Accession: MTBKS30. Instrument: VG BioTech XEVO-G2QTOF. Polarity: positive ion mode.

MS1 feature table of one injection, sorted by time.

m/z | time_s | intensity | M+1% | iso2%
215.140 | 76 | 4.3e2 | - | -
142.087 | 76 | 2.2e2 | - | -
277.031 | 76 | 2.2e2 | - | -
238.093 | 76 | 1.7e2 | - | -
129.024 | 76 | 1.6e2 | - | -
101.022 | 76 | 1.5e2 | - | -
135.946 | 76 | 2.4e2 | - | -
115.037 | 76 | 2.3e2 | - | -
210.924 | 76 | 1.7e2 | - | -
201.955 | 76 | 1.6e2 | - | -
204.085 | 76 | 1.6e2 | - | -
109.029 | 76 | 1.6e2 | - | -
381.073 | 76 | 3.4e2 | - | -
337.094 | 76 | 3.4e2 | - | -
352.047 | 77 | 2.6e2 | - | -
148.064 | 77 | 2.2e2 | - | -
146.079 | 77 | 2.2e2 | - | -
171.026 | 77 | 1.4e2 | - | -
352.041 | 77 | 4.3e2 | - | -
307.076 | 77 | 2.7e2 | - | -
97.027 | 77 | 1.8e2 | - | -
111.006 | 77 | 1.5e2 | - | -
450.016 | 77 | 1.5e2 | - | -
166.086 | 77 | 5.0e2 | - | -
160.064 | 77 | 2.8e2 | - | -
263.016 | 77 | 2.1e2 | - | -
145.045 | 77 | 2.0e2 | - | -
85.027 | 77 | 1.9e2 | - | -
160.096 | 77 | 1.6e2 | - | -
241.155 | 78 | 1.3e2 | - | -
245.081 | 78 | 2.4e2 | - | -
153.075 | 78 | 1.9e2 | - | -
148.059 | 78 | 1.6e2 | - | -
660.126 | 78 | 2.7e2 | - | -
381.080 | 78 | 2.4e2 | - | -
265.090 | 78 | 1.5e2 | - | -
163.058 | 78 | 1.5e2 | - | -
100.036 | 79 | 2.9e2 | - | -
204.123 | 79 | 1.9e2 | - | -
143.957 | 79 | 1.8e2 | - | -
245.083 | 79 | 3.8e2 | - | -
113.965 | 79 | 2.4e2 | - | -
130.046 | 79 | 1.5e2 | - | -
660.106 | 79 | 1.4e2 | - | -
350.039 | 79 | 1.3e2 | - | -
150.056 | 79 | 4.5e2 | - | -
226.068 | 79 | 3.8e2 | - | -
133.030 | 79 | 1.5e2 | - | -
300.054 | 80 | 1.5e2 | - | -
335.077 | 80 | 8.1e2 | 19 | -
82.028 | 80 | 5.3e2 | - | -
157.010 | 80 | 2.5e2 | - | -
117.054 | 80 | 2.3e2 | - | -
343.105 | 80 | 1.6e2 | - | -
226.072 | 80 | 3.8e2 | - | -
442.161 | 80 | 2.6e2 | - | -
241.076 | 80 | 2.0e2 | - | -
245.092 | 80 | 1.4e2 | - | -
100.039 | 81 | 5.5e2 | - | -
523.177 | 81 | 5.1e2 | - | -
172.975 | 81 | 3.6e2 | - | -
300.044 | 81 | 2.1e2 | - | -
114.970 | 81 | 1.6e2 | - | -
442.146 | 81 | 3.1e2 | - | -
182.081 | 81 | 2.9e2 | - | -
300.048 | 81 | 2.8e2 | - | -
145.049 | 81 | 2.6e2 | - | -
343.112 | 81 | 2.4e2 | - | -
241.159 | 81 | 1.4e2 | - | -
201.955 | 81 | 1.3e2 | - | -
345.130 | 83 | 2.3e2 | - | -
215.140 | 83 | 1.8e2 | - | -
337.069 | 83 | 1.8e2 | - | -
181.055 | 83 | 1.4e2 | - | -
303.153 | 83 | 4.2e2 | - | -
211.064 | 83 | 3.9e2 | - | -
362.143 | 83 | 2.4e2 | - | -
344.088 | 83 | 2.3e2 | - | -
202.952 | 83 | 1.8e2 | - | -
381.071 | 83 | 1.7e2 | - | -
335.075 | 83 | 7.3e2 | - | -
220.116 | 83 | 2.6e2 | - | -
130.051 | 83 | 2.0e2 | - | -
98.985 | 83 | 1.6e2 | - | -
174.076 | 83 | 1.5e2 | - | -
162.111 | 83 | 1.4e2 | - | -
172.973 | 84 | 2.1e2 | - | -
143.126 | 84 | 1.9e2 | - | -
211.059 | 84 | 1.8e2 | - | -
151.040 | 84 | 1.5e2 | - | -
102.054 | 84 | 1.7e2 | - | -
291.957 | 84 | 1.4e2 | - | -
277.028 | 84 | 1.4e2 | - | -
264.109 | 84 | 5.2e2 | - | -
322.147 | 85 | 1.9e2 | - | -
172.978 | 85 | 1.7e2 | - | -
172.096 | 85 | 1.6e2 | - | -
116.070 | 85 | 1.4e2 | - | -
347.142 | 85 | 2.7e2 | - | -
135.945 | 85 | 1.6e2 | - | -
174.109 | 85 | 2.6e2 | - | -
302.061 | 86 | 4.2e2 | - | -
265.113 | 86 | 1.6e2 | - | -
163.124 | 86 | 1.4e2 | - | -
84.044 | 86 | 6.6e2 | - | -
465.209 | 86 | 3.2e2 | - | -
101.059 | 86 | 2.7e2 | - | -
352.043 | 86 | 2.5e2 | - | -
198.143 | 86 | 2.2e2 | - | -
115.036 | 86 | 2.1e2 | - | -
247.099 | 86 | 1.9e2 | - | -
381.077 | 86 | 1.7e2 | - | -
210.928 | 86 | 1.4e2 | - | -
342.183 | 86 | 1.4e2 | - | -
140.105 | 86 | 1.5e2 | - | -
189.097 | 86 | 1.4e2 | - | -
102.056 | 87 | 2.2e2 | - | -
317.020 | 87 | 2.2e2 | - | -
201.952 | 87 | 1.3e2 | - | -
130.122 | 87 | 3.8e2 | - | -
157.013 | 87 | 3.6e2 | - | -
162.076 | 87 | 3.6e2 | - | -
233.983 | 87 | 2.7e2 | - | -
130.048 | 87 | 2.5e2 | - | -
220.119 | 87 | 1.4e2 | - | -
337.093 | 88 | 4.1e2 | - | -
382.170 | 88 | 2.2e2 | - | -
241.157 | 88 | 3.1e2 | - | -
147.030 | 88 | 2.4e2 | - | -
382.176 | 88 | 1.8e2 | - | -
322.147 | 88 | 1.5e2 | - | -
300.146 | 89 | 2.8e2 | - | -
176.129 | 89 | 1.8e2 | - | -
136.073 | 89 | 1.6e2 | - | -
200.159 | 89 | 1.3e2 | - | -
291.952 | 89 | 2.3e2 | - | -
198.146 | 89 | 2.2e2 | - | -
156.965 | 89 | 1.7e2 | - | -
129.017 | 89 | 4.9e2 | - | -
157.010 | 89 | 2.3e2 | - | -
143.128 | 89 | 2.1e2 | - | -
277.037 | 89 | 1.6e2 | - | -
344.089 | 90 | 3.3e2 | - | -
337.078 | 90 | 1.4e2 | - | -
206.013 | 90 | 2.2e2 | - | -
186.954 | 90 | 1.9e2 | - | -
210.922 | 90 | 1.7e2 | - | -
282.118 | 91 | 2.7e2 | - | -
186.957 | 91 | 1.8e2 | - | -
144.139 | 91 | 1.4e2 | - | -
139.001 | 92 | 4.2e2 | - | -
158.153 | 92 | 4.0e2 | - | -
128.949 | 92 | 3.9e2 | - | -
138.054 | 92 | 1.7e2 | - | -
170.080 | 93 | 2.3e2 | - | -
148.060 | 93 | 2.2e2 | - | -
135.941 | 93 | 1.5e2 | - | -
146.082 | 93 | 3.7e2 | - | -
120.066 | 93 | 1.3e2 | - | -
128.106 | 94 | 2.6e2 | - | -
233.979 | 94 | 1.9e2 | - | -
230.143 | 94 | 1.5e2 | - | -
176.127 | 94 | 1.3e2 | - | -
130.008 | 94 | 1.8e2 | - | -
118.940 | 94 | 1.5e2 | - | -
223.063 | 94 | 1.5e2 | - | -
211.060 | 94 | 3.8e2 | - | -
184.056 | 94 | 2.4e2 | - | -
149.929 | 94 | 1.3e2 | - | -
146.080 | 95 | 3.6e2 | - | -
189.095 | 95 | 2.4e2 | - | -
160.108 | 96 | 5.4e2 | - | -
130.049 | 96 | 3.0e2 | - | -
111.006 | 96 | 2.0e2 | - | -
170.078 | 96 | 1.7e2 | - | -
142.086 | 96 | 3.1e2 | - | -
206.098 | 96 | 1.6e2 | - | -
130.003 | 96 | 1.6e2 | - | -
174.115 | 96 | 1.4e2 | - | -
230.156 | 96 | 1.3e2 | - | -
288.148 | 96 | 2.0e2 | - | -
160.105 | 97 | 4.1e2 | - | -
139.003 | 97 | 2.4e2 | - | -
143.117 | 97 | 1.6e2 | - | -
113.963 | 97 | 3.1e2 | - | -
189.039 | 97 | 1.3e2 | - | -
346.116 | 97 | 1.3e2 | - | -
202.954 | 98 | 3.0e2 | - | -
211.065 | 98 | 2.6e2 | - | -
143.959 | 98 | 2.3e2 | - | -
344.091 | 98 | 4.6e2 | - | -
346.125 | 98 | 2.8e2 | - | -
130.125 | 98 | 1.8e2 | - | -
139.094 | 98 | 1.3e2 | - | -
232.153 | 98 | 3.2e2 | - | -
130.965 | 99 | 5.5e2 | - | -
135.945 | 99 | 2.1e2 | - | -
198.147 | 99 | 3.5e2 | - | -
200.164 | 99 | 1.8e2 | - | -
156.965 | 99 | 1.8e2 | - | -
